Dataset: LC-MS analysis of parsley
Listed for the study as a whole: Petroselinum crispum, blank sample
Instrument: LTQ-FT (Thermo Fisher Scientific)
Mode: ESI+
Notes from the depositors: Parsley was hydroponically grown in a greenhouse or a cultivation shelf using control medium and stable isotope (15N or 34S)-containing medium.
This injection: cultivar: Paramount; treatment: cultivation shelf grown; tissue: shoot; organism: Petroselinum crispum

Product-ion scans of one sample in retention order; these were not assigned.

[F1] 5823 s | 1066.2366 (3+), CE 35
- 517.7190 (717)
- 519.7158 (400)
- 560.3227 (449)
- 563.8359 (462)
- 614.2868 (999)
- 675.7576 (403)
- 843.0963 (648)
- 921.4213 (342)
- 962.2447 (342)
- 964.8303 (395)
- 967.4184 (515)
- 1127.6462 (508)
- 1682.1808 (410)
- 1690.1415 (353)

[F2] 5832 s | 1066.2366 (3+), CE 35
- 394.9181 (684)
- 520.7185 (592)
- 562.9562 (571)
- 610.5726 (563)
- 612.6527 (955)
- 614.7452 (625)
- 675.7529 (783)
- 841.1298 (544)
- 962.2541 (999)
- 964.8450 (616)
- 967.4161 (836)
- 1125.8811 (565)
- 1842.8381 (678)
- 1860.5464 (636)

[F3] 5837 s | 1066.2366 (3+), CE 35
- 394.9089 (562)
- 425.2877 (652)
- 520.7187 (893)
- 560.3226 (812)
- 562.9557 (999)
- 563.8325 (620)
- 677.0271 (853)
- 841.1417 (681)
- 843.1035 (608)
- 962.2550 (947)
- 964.8307 (777)
- 1124.1222 (687)
- 1127.6493 (602)
- 1682.1716 (531)

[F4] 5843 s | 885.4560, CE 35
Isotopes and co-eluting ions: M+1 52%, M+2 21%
- 394.9250 (140)
- 481.1342 (124)
- 481.7779 (100)
- 482.1025 (92)
- 517.7185 (264)
- 560.3259 (184)
- 610.5611 (118)
- 612.6451 (137)
- 671.9548 (99)
- 677.0240 (105)
- 721.4096 (999)
- 750.9852 (93)
- 839.1509 (108)
- 847.0745 (136)

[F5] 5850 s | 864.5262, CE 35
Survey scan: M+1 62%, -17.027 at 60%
- 425.3027 (538)
- 481.1403 (420)
- 518.4700 (514)
- 519.5890 (479)
- 520.7181 (498)
- 560.3246 (852)
- 562.9551 (779)
- 563.8368 (784)
- 614.7415 (999)
- 675.7568 (639)
- 750.2136 (837)
- 841.1419 (824)
- 843.1072 (887)
- 847.1079 (337)

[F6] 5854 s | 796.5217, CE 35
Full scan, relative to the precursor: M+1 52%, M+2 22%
- 425.3051 (470)
- 480.4997 (451)
- 482.0991 (524)
- 483.0734 (551)
- 515.8672 (488)
- 516.9767 (547)
- 519.2081 (603)
- 520.4670 (446)
- 520.7150 (778)
- 560.3289 (999)
- 562.9562 (855)
- 611.6109 (495)
- 675.7502 (719)
- 748.6437 (742)

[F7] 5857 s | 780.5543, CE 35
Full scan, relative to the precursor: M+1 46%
- 237.0527 (267)
- 517.7208 (999)
- 518.4725 (238)
- 520.3447 (472)
- 560.3279 (317)
- 562.9553 (976)
- 563.8345 (685)
- 610.5687 (340)
- 612.6483 (812)
- 613.6953 (341)
- 614.3970 (277)
- 614.7474 (487)
- 748.6505 (660)
- 750.2051 (737)

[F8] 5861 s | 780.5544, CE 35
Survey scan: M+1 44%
- 220.1300 (537)
- 394.9037 (731)
- 394.9342 (510)
- 432.7217 (624)
- 482.1017 (919)
- 486.3743 (536)
- 517.2142 (515)
- 517.2822 (507)
- 517.3445 (832)
- 518.6043 (673)
- 518.8369 (875)
- 519.5908 (777)
- 520.3391 (725)
- 614.3458 (999)

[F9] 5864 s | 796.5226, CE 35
- 394.9311 (597)
- 425.3153 (462)
- 481.1388 (504)
- 483.0748 (475)
- 518.8370 (518)
- 519.2227 (953)
- 519.2914 (575)
- 520.4664 (520)
- 520.7226 (531)
- 563.8351 (655)
- 612.6466 (827)
- 614.3605 (611)
- 691.1618 (550)
- 750.2097 (999)

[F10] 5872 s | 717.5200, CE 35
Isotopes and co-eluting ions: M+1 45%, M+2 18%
- 394.9321 (933)
- 480.4966 (507)
- 481.7814 (429)
- 482.1058 (612)
- 483.0719 (536)
- 519.2142 (730)
- 560.3238 (554)
- 560.7621 (809)
- 562.0742 (473)
- 562.5154 (534)
- 562.9548 (624)
- 563.8385 (649)
- 565.6354 (436)
- 677.0258 (999)

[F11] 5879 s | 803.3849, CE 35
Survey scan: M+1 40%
- 271.0598 (572)
- 481.1368 (117)
- 491.2614 (576)
- 492.2652 (999)
- 493.2686 (99)
- 519.2131 (114)
- 551.2834 (160)
- 552.2881 (268)
- 562.9567 (210)
- 610.5692 (105)
- 612.6492 (152)
- 614.3358 (127)
- 671.3455 (432)
- 751.7739 (98)

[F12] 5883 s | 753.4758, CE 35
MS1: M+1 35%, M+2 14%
- 394.9093 (340)
- 425.2866 (281)
- 517.7204 (629)
- 518.3409 (206)
- 519.2128 (288)
- 519.7139 (253)
- 520.3402 (225)
- 560.3230 (254)
- 562.9557 (470)
- 563.8405 (206)
- 612.6498 (474)
- 614.2982 (999)
- 677.0331 (340)
- 750.2047 (592)

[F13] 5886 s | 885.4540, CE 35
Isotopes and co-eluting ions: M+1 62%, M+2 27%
- 450.5056 (93)
- 481.3557 (83)
- 518.8406 (104)
- 612.6471 (94)
- 614.3051 (280)
- 673.2204 (155)
- 675.7551 (159)
- 677.0308 (133)
- 721.4100 (999)
- 722.4128 (286)
- 748.6451 (175)
- 750.2114 (206)
- 843.0944 (117)
- 846.0649 (99)

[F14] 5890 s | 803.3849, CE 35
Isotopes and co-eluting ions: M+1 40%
- 271.0600 (644)
- 425.2917 (216)
- 482.1040 (292)
- 518.4637 (225)
- 520.3416 (226)
- 560.3231 (359)
- 562.9511 (500)
- 612.6489 (478)
- 614.3041 (339)
- 671.3450 (999)
- 673.2141 (220)
- 675.7574 (282)
- 747.1016 (191)
- 751.7662 (217)

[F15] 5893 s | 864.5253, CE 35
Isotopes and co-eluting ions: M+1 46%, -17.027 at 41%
- 518.8409 (602)
- 520.4672 (532)
- 560.3251 (599)
- 562.0680 (557)
- 562.9572 (721)
- 612.6521 (999)
- 614.3262 (715)
- 615.8017 (493)
- 673.2280 (615)
- 675.7533 (804)
- 683.4538 (530)
- 750.2115 (965)
- 843.0960 (738)
- 847.0724 (631)

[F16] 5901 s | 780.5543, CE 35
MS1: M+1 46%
- 481.1379 (569)
- 518.4664 (417)
- 519.2122 (485)
- 520.3434 (581)
- 521.4399 (376)
- 562.0761 (561)
- 562.9554 (999)
- 612.6526 (652)
- 613.6937 (366)
- 614.7465 (852)
- 674.4834 (449)
- 675.7501 (669)
- 677.0220 (548)
- 750.2147 (944)

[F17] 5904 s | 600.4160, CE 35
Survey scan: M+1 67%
- 230.0247 (198)
- 307.9476 (264)
- 377.2510 (453)
- 394.9261 (460)
- 449.0597 (232)
- 516.8474 (301)
- 518.9670 (251)
- 519.2120 (421)
- 553.0203 (203)
- 560.7577 (303)
- 562.0719 (521)
- 562.9548 (999)
- 563.4800 (234)
- 581.3973 (496)

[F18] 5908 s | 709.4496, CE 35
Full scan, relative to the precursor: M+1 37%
- 394.9163 (304)
- 425.2991 (320)
- 516.9746 (335)
- 517.9745 (257)
- 519.7078 (264)
- 520.3401 (358)
- 520.4672 (250)
- 552.9058 (368)
- 560.3312 (339)
- 560.7591 (358)
- 562.9548 (999)
- 612.6473 (555)
- 614.7488 (625)
- 675.7546 (307)

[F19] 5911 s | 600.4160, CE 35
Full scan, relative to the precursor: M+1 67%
- 218.0772 (246)
- 327.7473 (200)
- 394.9271 (469)
- 411.2145 (397)
- 425.3008 (336)
- 460.7836 (194)
- 481.7858 (366)
- 488.1566 (244)
- 517.3504 (419)
- 519.9782 (248)
- 520.3521 (243)
- 520.7183 (192)
- 562.9572 (999)
- 563.8378 (380)

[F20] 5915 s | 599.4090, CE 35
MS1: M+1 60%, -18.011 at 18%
- 209.1321 (473)
- 221.1541 (370)
- 233.1528 (364)
- 377.2466 (999)
- 417.2767 (374)
- 431.2943 (879)
- 480.4931 (365)
- 517.7166 (712)
- 541.3676 (370)
- 552.9150 (463)
- 560.3236 (774)
- 562.0716 (319)
- 562.9546 (612)
- 581.3958 (507)

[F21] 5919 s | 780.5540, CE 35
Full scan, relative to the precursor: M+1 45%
- 394.9192 (364)
- 425.2852 (431)
- 517.2271 (405)
- 517.7167 (836)
- 552.9071 (467)
- 612.6462 (573)
- 614.3119 (999)
- 671.9591 (381)
- 673.2174 (449)
- 675.7521 (434)
- 677.0298 (643)
- 747.0959 (460)
- 748.6426 (455)
- 750.2097 (569)

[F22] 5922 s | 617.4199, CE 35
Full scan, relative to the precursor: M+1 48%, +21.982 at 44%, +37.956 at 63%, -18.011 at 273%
- 425.3069 (362)
- 430.2777 (220)
- 481.1310 (475)
- 517.3460 (230)
- 517.5962 (220)
- 517.7209 (466)
- 518.3448 (223)
- 518.9666 (220)
- 519.2164 (379)
- 561.6339 (266)
- 563.8433 (363)
- 598.3989 (462)
- 613.6956 (274)
- 614.3297 (999)

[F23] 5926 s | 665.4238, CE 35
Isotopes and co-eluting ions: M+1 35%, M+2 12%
- 425.3033 (278)
- 479.8553 (306)
- 480.4953 (357)
- 481.1347 (423)
- 517.3428 (331)
- 518.3348 (202)
- 518.8412 (370)
- 552.3390 (259)
- 561.1991 (999)
- 562.0734 (321)
- 562.9559 (757)
- 563.8377 (406)
- 608.4028 (330)
- 630.7351 (218)

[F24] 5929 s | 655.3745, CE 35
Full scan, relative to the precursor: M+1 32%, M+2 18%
- 480.4954 (78)
- 491.2807 (250)
- 517.3444 (71)
- 517.7216 (71)
- 519.2119 (75)
- 539.3126 (250)
- 549.2849 (167)
- 549.3307 (240)
- 561.1957 (173)
- 562.9548 (90)
- 563.3068 (295)
- 563.8400 (93)
- 597.3601 (999)
- 637.3701 (90)

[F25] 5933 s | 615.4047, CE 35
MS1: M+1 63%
- 309.8928 (201)
- 414.1928 (218)
- 429.2793 (449)
- 450.5037 (204)
- 481.1324 (366)
- 518.9587 (175)
- 519.2118 (473)
- 519.5972 (249)
- 519.7097 (276)
- 520.2153 (210)
- 520.3424 (320)
- 557.3632 (492)
- 562.9561 (904)
- 597.3962 (999)

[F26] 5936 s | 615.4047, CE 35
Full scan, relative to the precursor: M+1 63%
- 394.9172 (999)
- 425.2985 (514)
- 429.2784 (593)
- 480.4950 (596)
- 517.3486 (545)
- 518.3369 (516)
- 518.4645 (687)
- 519.2119 (542)
- 520.3430 (602)
- 558.3651 (667)
- 559.8812 (486)
- 560.3177 (830)
- 598.3975 (656)
- 610.5626 (589)

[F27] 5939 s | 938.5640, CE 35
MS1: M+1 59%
- 480.4934 (324)
- 518.4644 (330)
- 518.8389 (335)
- 520.3412 (258)
- 560.3224 (432)
- 560.7625 (279)
- 562.9537 (637)
- 563.8423 (371)
- 614.3123 (999)
- 673.2231 (505)
- 747.1003 (505)
- 750.2049 (385)
- 843.1057 (730)
- 921.4537 (360)

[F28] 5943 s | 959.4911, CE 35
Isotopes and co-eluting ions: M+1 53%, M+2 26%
- 394.9110 (70)
- 471.2153 (60)
- 483.0790 (55)
- 519.2182 (44)
- 527.2432 (114)
- 560.3230 (61)
- 614.3087 (41)
- 673.2226 (67)
- 674.4896 (61)
- 747.0894 (60)
- 795.4451 (999)
- 843.1013 (84)
- 845.0731 (43)

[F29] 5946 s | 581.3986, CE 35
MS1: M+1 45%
- 373.2516 (147)
- 394.9152 (190)
- 395.2711 (316)
- 413.2836 (866)
- 425.2859 (139)
- 441.2821 (152)
- 481.3453 (352)
- 505.3476 (306)
- 517.7200 (269)
- 520.3406 (167)
- 560.3249 (250)
- 562.9550 (354)
- 563.3892 (999)
- 563.8320 (147)

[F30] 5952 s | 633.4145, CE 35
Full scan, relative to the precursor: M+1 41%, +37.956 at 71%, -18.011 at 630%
- 391.0798 (273)
- 480.4942 (423)
- 482.1077 (248)
- 516.9775 (422)
- 517.3465 (421)
- 517.4651 (285)
- 517.7191 (999)
- 518.7205 (288)
- 519.7750 (271)
- 520.2054 (403)
- 530.7312 (241)
- 563.8362 (673)
- 614.3257 (577)
- 614.7509 (778)

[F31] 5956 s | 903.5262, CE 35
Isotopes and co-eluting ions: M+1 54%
- 480.4868 (462)
- 502.6525 (447)
- 517.7197 (999)
- 517.9628 (602)
- 562.9586 (593)
- 563.8406 (754)
- 612.6476 (596)
- 614.2911 (766)
- 673.2224 (529)
- 675.7585 (668)
- 748.6534 (610)
- 843.1027 (938)
- 846.0722 (550)
- 847.0784 (493)

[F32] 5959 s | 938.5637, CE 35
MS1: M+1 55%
- 482.1079 (183)
- 517.7192 (425)
- 517.9684 (199)
- 520.2171 (171)
- 520.4683 (218)
- 560.3224 (197)
- 562.0720 (172)
- 562.9561 (351)
- 614.7454 (339)
- 673.2296 (186)
- 747.0873 (218)
- 750.2130 (262)
- 843.0986 (252)
- 903.5308 (999)

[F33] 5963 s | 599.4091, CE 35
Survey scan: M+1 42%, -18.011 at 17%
- 366.2501 (321)
- 377.2466 (384)
- 378.2499 (660)
- 418.2809 (412)
- 432.2961 (681)
- 481.1300 (274)
- 517.7168 (551)
- 519.2159 (290)
- 542.3704 (598)
- 560.3226 (413)
- 562.0779 (264)
- 562.9565 (468)
- 564.3876 (268)
- 582.4032 (999)

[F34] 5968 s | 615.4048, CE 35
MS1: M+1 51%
- 327.7350 (160)
- 425.2984 (207)
- 430.2826 (533)
- 446.3077 (174)
- 479.8524 (174)
- 481.7780 (212)
- 482.1061 (169)
- 518.8364 (129)
- 519.2074 (206)
- 520.4608 (126)
- 558.3672 (539)
- 562.9543 (405)
- 598.3980 (999)
- 599.4051 (178)

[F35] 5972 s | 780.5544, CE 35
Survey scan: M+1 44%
- 425.2856 (382)
- 450.5043 (344)
- 450.8849 (255)
- 457.8460 (271)
- 519.2140 (419)
- 560.7599 (354)
- 562.9540 (999)
- 580.4963 (306)
- 612.6519 (653)
- 673.2203 (490)
- 747.0913 (543)
- 748.6460 (639)
- 750.2119 (459)
- 750.9781 (318)

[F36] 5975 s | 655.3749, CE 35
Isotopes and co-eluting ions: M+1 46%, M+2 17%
- 399.2131 (42)
- 491.2772 (188)
- 505.2944 (109)
- 539.3127 (237)
- 549.2794 (54)
- 549.3253 (235)
- 563.3414 (108)
- 563.8406 (42)
- 597.3581 (999)
- 614.3185 (50)
- 637.3704 (81)

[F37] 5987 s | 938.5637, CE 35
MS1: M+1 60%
- 560.3277 (653)
- 560.7550 (355)
- 562.9538 (388)
- 614.3235 (999)
- 614.7398 (341)
- 673.2259 (548)
- 674.4905 (307)
- 675.7571 (367)
- 747.0905 (459)
- 748.6432 (574)
- 750.2148 (733)
- 843.1106 (694)
- 846.0737 (511)
- 847.0654 (318)

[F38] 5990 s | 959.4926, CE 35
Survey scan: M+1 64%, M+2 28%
- 471.2155 (47)
- 527.2405 (81)
- 795.4445 (999)
- 796.4485 (154)
- 843.1061 (53)

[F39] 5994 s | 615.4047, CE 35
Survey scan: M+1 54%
- 201.2331 (349)
- 286.7730 (253)
- 425.3072 (488)
- 430.2839 (415)
- 479.8516 (432)
- 504.1081 (320)
- 518.4648 (419)
- 518.8329 (424)
- 520.6515 (333)
- 539.5434 (440)
- 558.3652 (523)
- 562.9533 (828)
- 564.0019 (237)
- 598.3985 (999)

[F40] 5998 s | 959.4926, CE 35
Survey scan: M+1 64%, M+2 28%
- 517.7214 (47)
- 527.2410 (61)
- 795.4459 (999)
- 796.4490 (443)

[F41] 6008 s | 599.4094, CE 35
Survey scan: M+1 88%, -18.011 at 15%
- 327.7334 (384)
- 378.2503 (468)
- 380.2755 (251)
- 480.4919 (392)
- 481.7771 (491)
- 482.3197 (291)
- 483.0707 (348)
- 516.9720 (393)
- 517.2201 (310)
- 520.4642 (338)
- 561.1970 (891)
- 562.9545 (999)
- 563.8376 (398)
- 582.4008 (420)

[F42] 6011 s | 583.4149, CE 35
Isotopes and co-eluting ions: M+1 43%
- 425.2917 (561)
- 456.3165 (288)
- 479.8565 (435)
- 480.4945 (613)
- 494.3644 (298)
- 498.2420 (295)
- 519.2103 (419)
- 520.4650 (385)
- 520.7145 (431)
- 520.9677 (450)
- 560.3217 (935)
- 562.0743 (556)
- 562.9578 (999)
- 565.4067 (826)

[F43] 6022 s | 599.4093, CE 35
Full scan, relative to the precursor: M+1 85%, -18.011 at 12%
- 221.1528 (126)
- 423.1501 (112)
- 429.2786 (298)
- 430.2829 (999)
- 444.2952 (190)
- 498.3442 (336)
- 516.9766 (175)
- 520.3379 (168)
- 522.3442 (146)
- 540.3561 (427)
- 560.3196 (257)
- 560.7564 (166)
- 562.9639 (135)
- 563.8369 (185)

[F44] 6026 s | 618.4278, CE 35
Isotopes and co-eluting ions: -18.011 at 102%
- 221.1547 (218)
- 352.2404 (209)
- 405.4495 (182)
- 425.2950 (171)
- 517.9676 (168)
- 520.4667 (257)
- 525.3580 (999)
- 560.3229 (217)
- 562.0870 (187)
- 562.9588 (196)
- 599.4068 (546)
- 612.6479 (407)
- 613.6927 (169)
- 614.3124 (710)

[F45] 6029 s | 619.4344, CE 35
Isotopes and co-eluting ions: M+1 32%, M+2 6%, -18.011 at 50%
- 352.2403 (938)
- 391.2654 (337)
- 517.7208 (677)
- 517.9697 (317)
- 526.3585 (500)
- 560.3218 (543)
- 560.7704 (285)
- 561.1980 (629)
- 562.9547 (841)
- 563.8367 (488)
- 600.4092 (346)
- 613.6929 (398)
- 614.3170 (999)
- 614.7481 (756)

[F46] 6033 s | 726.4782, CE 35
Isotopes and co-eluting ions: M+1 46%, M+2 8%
- 480.4919 (267)
- 517.7200 (388)
- 529.3887 (420)
- 560.3251 (348)
- 560.7595 (291)
- 561.1963 (310)
- 561.4142 (999)
- 562.9567 (450)
- 563.8420 (293)
- 612.6475 (451)
- 614.7477 (530)
- 673.2193 (384)
- 675.7571 (332)
- 691.0925 (351)

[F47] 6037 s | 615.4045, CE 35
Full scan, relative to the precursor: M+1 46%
- 277.2032 (127)
- 377.2470 (198)
- 415.2535 (844)
- 422.7960 (176)
- 425.3001 (175)
- 429.2776 (509)
- 447.2890 (158)
- 517.7182 (425)
- 520.4673 (169)
- 557.3610 (426)
- 560.3203 (187)
- 563.8367 (199)
- 597.3952 (999)
- 612.6468 (270)

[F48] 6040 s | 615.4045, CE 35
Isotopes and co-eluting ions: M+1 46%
- 377.2484 (244)
- 416.2581 (351)
- 429.2783 (504)
- 447.2895 (225)
- 450.5063 (186)
- 516.9803 (165)
- 518.8368 (211)
- 520.4631 (175)
- 520.7177 (261)
- 523.3467 (140)
- 557.3659 (386)
- 562.0739 (162)
- 563.8391 (247)
- 597.3948 (999)

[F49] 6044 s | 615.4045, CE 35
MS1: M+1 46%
- 267.0233 (332)
- 482.1038 (522)
- 516.9734 (515)
- 517.7184 (618)
- 517.9701 (510)
- 520.3306 (307)
- 520.4699 (632)
- 520.7169 (630)
- 560.3259 (961)
- 562.9545 (999)
- 563.8432 (536)
- 564.2847 (317)
- 598.4006 (590)
- 612.6485 (717)

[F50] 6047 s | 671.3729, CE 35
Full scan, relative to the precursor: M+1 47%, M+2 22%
- 481.7793 (286)
- 483.0763 (231)
- 517.7186 (665)
- 517.9722 (225)
- 518.4739 (203)
- 518.9615 (182)
- 519.3574 (161)
- 519.5907 (209)
- 520.3476 (248)
- 522.5557 (192)
- 560.3243 (446)
- 562.5212 (176)
- 614.3014 (999)
- 614.7469 (468)

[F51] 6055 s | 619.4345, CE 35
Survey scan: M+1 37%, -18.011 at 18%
- 221.1532 (409)
- 352.2389 (377)
- 353.2429 (771)
- 390.2510 (265)
- 393.2788 (263)
- 491.2046 (310)
- 517.7197 (667)
- 519.2137 (542)
- 520.3483 (256)
- 520.7180 (347)
- 527.3674 (627)
- 562.9524 (747)
- 601.4215 (852)
- 614.2958 (999)

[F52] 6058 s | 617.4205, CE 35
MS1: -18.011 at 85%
- 481.1375 (257)
- 482.0983 (165)
- 483.0732 (223)
- 516.9765 (182)
- 517.7195 (559)
- 518.5871 (185)
- 518.8374 (198)
- 525.3579 (999)
- 560.3248 (239)
- 562.9535 (558)
- 599.4089 (358)
- 613.6927 (175)
- 614.2960 (788)
- 615.7947 (202)

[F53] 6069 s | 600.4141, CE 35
- 377.2439 (326)
- 425.3040 (297)
- 431.2950 (474)
- 480.4912 (303)
- 483.0770 (380)
- 507.3459 (401)
- 517.7198 (999)
- 517.9682 (368)
- 518.4665 (270)
- 520.4667 (469)
- 520.7173 (651)
- 562.9504 (450)
- 563.8420 (324)
- 581.4005 (998)

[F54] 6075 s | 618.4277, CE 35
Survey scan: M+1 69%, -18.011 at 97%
- 221.1531 (457)
- 352.2375 (495)
- 425.2899 (416)
- 482.0993 (451)
- 520.4646 (391)
- 525.3554 (999)
- 560.3204 (388)
- 562.0745 (468)
- 562.9538 (882)
- 599.4100 (672)
- 610.5749 (422)
- 612.6467 (496)
- 614.2856 (621)
- 614.3530 (418)

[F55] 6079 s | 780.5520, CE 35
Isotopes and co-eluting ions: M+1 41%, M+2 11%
- 425.2937 (276)
- 482.1069 (343)
- 483.0772 (358)
- 517.3526 (322)
- 517.7224 (580)
- 520.4693 (278)
- 520.7166 (346)
- 560.7678 (436)
- 562.0762 (460)
- 614.3107 (999)
- 615.7894 (288)
- 675.7571 (347)
- 691.1005 (692)
- 750.2101 (721)

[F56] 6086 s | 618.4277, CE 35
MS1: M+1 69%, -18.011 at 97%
- 221.1531 (348)
- 311.2007 (394)
- 352.2389 (999)
- 389.2474 (360)
- 391.2628 (254)
- 479.8540 (180)
- 517.7212 (419)
- 520.3386 (269)
- 520.4649 (279)
- 526.3629 (310)
- 562.9553 (591)
- 563.8325 (380)
- 600.4099 (301)
- 614.2939 (572)

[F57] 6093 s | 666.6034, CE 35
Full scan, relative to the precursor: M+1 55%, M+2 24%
- 483.0748 (517)
- 502.5824 (428)
- 517.7206 (999)
- 520.3384 (388)
- 520.7173 (376)
- 539.4667 (326)
- 552.8817 (638)
- 560.3243 (493)
- 560.7581 (385)
- 561.2023 (984)
- 563.8335 (665)
- 612.6522 (608)
- 614.2855 (977)
- 614.7420 (803)

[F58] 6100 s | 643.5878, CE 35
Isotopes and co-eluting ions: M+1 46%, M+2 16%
- 228.8933 (210)
- 327.7326 (355)
- 450.5076 (290)
- 483.1769 (210)
- 516.9755 (410)
- 517.3404 (318)
- 517.7211 (999)
- 517.9737 (248)
- 518.3441 (237)
- 520.7183 (515)
- 559.8960 (209)
- 560.3281 (288)
- 563.8367 (453)
- 614.3038 (719)

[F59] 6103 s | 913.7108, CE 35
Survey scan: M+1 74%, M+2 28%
- 552.8895 (99)
- 560.3229 (119)
- 561.2017 (110)
- 562.5182 (74)
- 563.8376 (89)
- 614.2776 (76)
- 614.3320 (111)
- 675.7556 (102)
- 691.0890 (184)
- 750.2140 (93)
- 839.1686 (81)
- 846.0731 (79)
- 868.5089 (999)
- 869.5089 (631)

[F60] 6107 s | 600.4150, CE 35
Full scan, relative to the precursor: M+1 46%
- 221.1542 (896)
- 244.1608 (341)
- 391.2619 (576)
- 419.2955 (463)
- 450.7877 (444)
- 481.7841 (585)
- 507.3476 (557)
- 517.7192 (999)
- 518.4637 (446)
- 518.7155 (346)
- 560.3216 (632)
- 561.1993 (909)
- 581.4022 (731)
- 582.4114 (374)

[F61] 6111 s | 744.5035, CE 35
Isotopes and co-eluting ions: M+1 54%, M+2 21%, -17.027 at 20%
- 327.7378 (210)
- 409.0420 (217)
- 460.7238 (332)
- 517.7180 (523)
- 518.4654 (203)
- 520.4633 (233)
- 545.4194 (351)
- 561.1996 (399)
- 562.0822 (279)
- 614.2897 (999)
- 614.7417 (697)
- 675.7542 (302)
- 677.0306 (438)
- 691.0829 (256)

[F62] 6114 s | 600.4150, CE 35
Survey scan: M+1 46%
- 327.7502 (453)
- 460.7250 (692)
- 480.4953 (463)
- 482.2162 (372)
- 485.8822 (326)
- 517.3428 (481)
- 518.0896 (430)
- 520.3394 (697)
- 560.3244 (727)
- 561.1964 (999)
- 562.0773 (382)
- 563.5419 (314)
- 563.8388 (759)
- 582.3993 (581)

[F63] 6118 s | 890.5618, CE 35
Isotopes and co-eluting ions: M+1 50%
- 517.7188 (590)
- 517.9661 (215)
- 520.7161 (268)
- 560.3232 (439)
- 561.1975 (579)
- 562.0743 (245)
- 563.8352 (231)
- 612.6525 (233)
- 614.2941 (999)
- 675.7488 (273)
- 750.2060 (452)
- 751.7806 (222)
- 839.1681 (367)
- 843.1046 (669)

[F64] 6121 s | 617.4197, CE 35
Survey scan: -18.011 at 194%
- 425.3022 (417)
- 460.7438 (487)
- 480.4943 (381)
- 482.1068 (314)
- 516.2354 (311)
- 517.7205 (897)
- 518.3369 (330)
- 520.4673 (313)
- 560.7585 (361)
- 561.1975 (999)
- 563.8423 (422)
- 612.6504 (798)
- 614.7501 (662)
- 615.7932 (503)

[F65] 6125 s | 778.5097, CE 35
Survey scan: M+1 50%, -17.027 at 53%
- 394.9069 (363)
- 460.7219 (403)
- 482.1048 (386)
- 517.7184 (913)
- 520.4706 (512)
- 520.7176 (482)
- 560.7671 (424)
- 563.8298 (360)
- 614.2972 (611)
- 614.7474 (475)
- 675.7544 (564)
- 677.0248 (491)
- 691.0773 (999)
- 747.0917 (421)

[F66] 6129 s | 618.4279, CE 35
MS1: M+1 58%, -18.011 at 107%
- 394.9037 (292)
- 460.7232 (211)
- 483.7211 (247)
- 520.2166 (187)
- 520.3657 (182)
- 520.4651 (323)
- 520.7189 (300)
- 525.3618 (503)
- 560.3291 (298)
- 561.1984 (514)
- 563.8352 (234)
- 599.4093 (456)
- 614.2902 (999)
- 615.7960 (200)

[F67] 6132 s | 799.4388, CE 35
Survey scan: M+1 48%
- 450.5079 (313)
- 483.0781 (299)
- 507.2337 (889)
- 517.7200 (643)
- 520.7166 (335)
- 549.2444 (387)
- 561.1984 (708)
- 614.2986 (999)
- 614.7394 (434)
- 615.7920 (412)
- 673.2197 (416)
- 677.0323 (347)
- 747.0956 (436)
- 748.6408 (306)

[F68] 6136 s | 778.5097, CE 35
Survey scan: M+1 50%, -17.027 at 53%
- 394.9125 (355)
- 517.7219 (999)
- 517.9689 (369)
- 518.4612 (305)
- 519.2151 (485)
- 520.7125 (360)
- 612.6495 (739)
- 613.7009 (294)
- 614.3161 (311)
- 614.7441 (761)
- 691.0797 (706)
- 747.0922 (496)
- 748.6478 (455)
- 750.2065 (694)

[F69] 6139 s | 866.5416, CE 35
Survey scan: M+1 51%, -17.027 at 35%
- 425.2952 (338)
- 450.2216 (294)
- 460.7358 (306)
- 517.7204 (616)
- 519.2160 (416)
- 520.7176 (401)
- 560.3282 (337)
- 561.1995 (459)
- 614.3102 (999)
- 677.0245 (309)
- 685.4634 (279)
- 691.0926 (553)
- 748.6486 (448)
- 841.1285 (282)

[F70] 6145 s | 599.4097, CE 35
- 327.7238 (569)
- 425.2883 (404)
- 460.7319 (697)
- 480.4919 (739)
- 483.0721 (551)
- 516.7388 (416)
- 516.9767 (446)
- 517.7182 (999)
- 518.9581 (436)
- 519.2109 (934)
- 520.7184 (761)
- 521.2166 (477)
- 560.3280 (965)
- 562.0743 (600)

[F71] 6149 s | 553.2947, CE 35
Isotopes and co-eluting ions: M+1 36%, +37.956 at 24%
- 217.2782 (437)
- 277.0898 (411)
- 304.7904 (570)
- 394.9166 (910)
- 443.2922 (509)
- 450.5085 (751)
- 460.7268 (941)
- 480.7038 (544)
- 481.1363 (999)
- 493.0620 (428)
- 515.8675 (667)
- 516.9766 (700)
- 519.5800 (619)
- 520.4638 (782)

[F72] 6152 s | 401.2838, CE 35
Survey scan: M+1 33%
- 145.1013 (92)
- 151.0243 (158)
- 187.1484 (158)
- 265.1953 (155)
- 277.1957 (100)
- 278.2031 (99)
- 279.1754 (101)
- 281.1897 (77)
- 307.2061 (100)
- 317.1177 (999)
- 317.2256 (84)
- 343.2426 (256)
- 345.2213 (92)
- 383.2734 (88)

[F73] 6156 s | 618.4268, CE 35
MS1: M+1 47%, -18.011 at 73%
- 425.2982 (387)
- 460.7377 (265)
- 482.8538 (253)
- 517.7204 (690)
- 518.4637 (261)
- 519.2131 (359)
- 560.3271 (359)
- 561.1984 (444)
- 562.0786 (263)
- 563.8350 (270)
- 600.5563 (999)
- 601.5627 (459)
- 612.6448 (477)
- 614.3174 (880)

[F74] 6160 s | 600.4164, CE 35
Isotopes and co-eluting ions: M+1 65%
- 425.3033 (847)
- 460.7419 (969)
- 480.4921 (998)
- 481.1331 (932)
- 481.3517 (813)
- 483.0717 (869)
- 517.3465 (779)
- 517.7195 (834)
- 519.7122 (791)
- 520.7110 (764)
- 560.3234 (999)
- 560.7530 (749)
- 561.6418 (808)
- 562.9501 (879)

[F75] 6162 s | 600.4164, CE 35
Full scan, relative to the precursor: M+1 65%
- 221.1533 (555)
- 327.7356 (627)
- 394.9066 (479)
- 460.7423 (512)
- 480.4951 (554)
- 516.9749 (546)
- 517.7213 (999)
- 518.0873 (480)
- 519.2085 (817)
- 520.7151 (638)
- 552.9062 (679)
- 560.3226 (908)
- 560.7595 (679)
- 563.8408 (566)

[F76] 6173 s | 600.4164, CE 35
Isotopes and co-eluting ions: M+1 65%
- 286.0266 (256)
- 339.7435 (293)
- 394.9131 (644)
- 460.7276 (450)
- 481.1321 (354)
- 517.7200 (999)
- 518.4720 (440)
- 520.3381 (341)
- 560.3257 (877)
- 562.0573 (336)
- 562.5079 (325)
- 563.8397 (364)
- 563.9719 (238)
- 584.9127 (231)

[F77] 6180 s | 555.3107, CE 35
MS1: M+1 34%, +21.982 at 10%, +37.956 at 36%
- 269.0636 (374)
- 322.7079 (404)
- 380.6951 (333)
- 394.9074 (594)
- 450.5037 (458)
- 480.4951 (675)
- 480.8105 (502)
- 481.1376 (793)
- 482.1066 (813)
- 483.0768 (658)
- 483.7279 (341)
- 516.8558 (366)
- 517.7215 (999)
- 518.3450 (448)

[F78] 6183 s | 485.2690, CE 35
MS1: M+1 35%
- 161.0962 (145)
- 220.1216 (59)
- 321.2217 (999)
- 333.1822 (162)
- 334.1863 (236)
- 335.1995 (125)
- 394.9091 (122)

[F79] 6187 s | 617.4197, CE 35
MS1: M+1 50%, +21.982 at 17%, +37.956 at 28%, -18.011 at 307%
- 221.1540 (446)
- 394.9033 (468)
- 425.2818 (430)
- 460.7193 (519)
- 480.7044 (359)
- 481.7777 (362)
- 502.6024 (828)
- 519.2120 (456)
- 520.4656 (506)
- 523.3352 (340)
- 524.3475 (999)
- 562.0733 (332)
- 562.9518 (595)
- 598.3972 (894)

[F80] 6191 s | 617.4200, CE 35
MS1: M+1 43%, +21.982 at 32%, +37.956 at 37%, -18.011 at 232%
- 391.2615 (355)
- 450.5030 (304)
- 460.7439 (492)
- 516.7262 (299)
- 517.4749 (364)
- 517.7183 (877)
- 518.8362 (289)
- 519.2078 (327)
- 520.7165 (346)
- 525.3546 (307)
- 562.9531 (999)
- 563.8365 (566)
- 599.4052 (850)
- 600.4057 (359)

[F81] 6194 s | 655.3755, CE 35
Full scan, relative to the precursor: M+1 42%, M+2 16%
- 394.9206 (130)
- 460.7615 (76)
- 480.4902 (101)
- 480.7051 (86)
- 481.1364 (128)
- 516.9789 (100)
- 517.3425 (83)
- 517.7172 (245)
- 549.2957 (287)
- 560.7519 (78)
- 561.1910 (84)
- 563.3125 (367)
- 597.3313 (999)
- 614.7454 (122)

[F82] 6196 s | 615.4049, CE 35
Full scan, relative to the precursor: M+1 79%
- 221.1533 (157)
- 389.2469 (80)
- 425.2868 (74)
- 502.6120 (76)
- 505.3329 (108)
- 509.3238 (86)
- 517.7182 (114)
- 520.3431 (70)
- 523.3416 (999)
- 557.3658 (85)
- 561.1943 (76)
- 563.8347 (68)
- 579.3852 (81)
- 597.3934 (452)

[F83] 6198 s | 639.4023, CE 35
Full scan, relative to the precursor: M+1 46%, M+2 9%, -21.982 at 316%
- 383.2191 (41)
- 441.2610 (45)
- 475.2811 (82)
- 489.2971 (92)
- 533.3234 (73)
- 547.3394 (135)
- 581.3588 (999)
- 582.3624 (300)

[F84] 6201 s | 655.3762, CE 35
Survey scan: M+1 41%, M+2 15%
- 491.2538 (46)
- 505.2713 (64)
- 549.2975 (218)
- 550.3018 (59)
- 563.3124 (371)
- 564.3175 (140)
- 597.3323 (999)
- 598.3356 (404)
- 599.3345 (90)

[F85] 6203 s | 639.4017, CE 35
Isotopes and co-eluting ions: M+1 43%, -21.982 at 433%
- 441.2608 (47)
- 475.2816 (77)
- 489.2973 (87)
- 533.3240 (80)
- 547.3392 (147)
- 581.3589 (999)
- 582.3623 (367)

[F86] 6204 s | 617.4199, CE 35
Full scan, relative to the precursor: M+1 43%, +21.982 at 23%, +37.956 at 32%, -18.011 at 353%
- 460.7189 (358)
- 483.0754 (319)
- 502.6059 (222)
- 517.7249 (236)
- 519.7144 (225)
- 520.4680 (291)
- 560.7575 (221)
- 561.1968 (440)
- 561.6301 (184)
- 562.9576 (296)
- 612.6484 (520)
- 614.2881 (999)
- 614.7447 (525)
- 615.7969 (248)

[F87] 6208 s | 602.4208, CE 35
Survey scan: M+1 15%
- 394.9221 (377)
- 448.5430 (428)
- 479.8522 (366)
- 480.1497 (252)
- 516.7256 (332)
- 517.3430 (241)
- 517.7156 (415)
- 520.2170 (407)
- 520.3444 (292)
- 520.7172 (328)
- 532.1483 (259)
- 562.0756 (370)
- 562.9543 (999)
- 563.8354 (655)

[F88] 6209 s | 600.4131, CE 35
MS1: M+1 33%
- 209.1321 (55)
- 221.1534 (304)
- 223.1474 (45)
- 299.2000 (52)
- 364.2398 (54)
- 377.2468 (63)
- 391.2627 (99)
- 441.2996 (71)
- 507.3463 (999)
- 508.3494 (309)
- 561.1942 (49)
- 562.9498 (52)
- 581.3987 (215)
- 582.4037 (75)

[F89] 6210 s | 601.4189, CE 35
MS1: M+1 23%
- 394.9288 (988)
- 502.7116 (322)
- 509.3572 (408)
- 509.5034 (360)
- 517.7195 (537)
- 517.9824 (304)
- 518.0942 (574)
- 518.5842 (272)
- 519.2122 (692)
- 520.7158 (575)
- 558.8276 (293)
- 560.3231 (999)
- 563.5464 (323)
- 563.8366 (850)

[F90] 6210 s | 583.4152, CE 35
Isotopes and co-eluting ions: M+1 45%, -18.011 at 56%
- 221.1532 (234)
- 375.2668 (341)
- 377.2496 (282)
- 394.9303 (322)
- 403.2976 (264)
- 425.3073 (234)
- 481.1312 (277)
- 509.3430 (193)
- 517.7165 (437)
- 520.3403 (233)
- 561.1982 (395)
- 562.9526 (600)
- 564.3936 (612)
- 565.4030 (999)

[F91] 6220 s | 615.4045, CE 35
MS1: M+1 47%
- 221.1533 (441)
- 222.1570 (143)
- 286.1924 (116)
- 460.7587 (119)
- 502.6501 (142)
- 517.7172 (227)
- 520.4633 (130)
- 523.3414 (185)
- 524.3448 (999)
- 560.3237 (202)
- 562.9539 (303)
- 563.8322 (139)
- 598.3969 (414)
- 599.4040 (210)
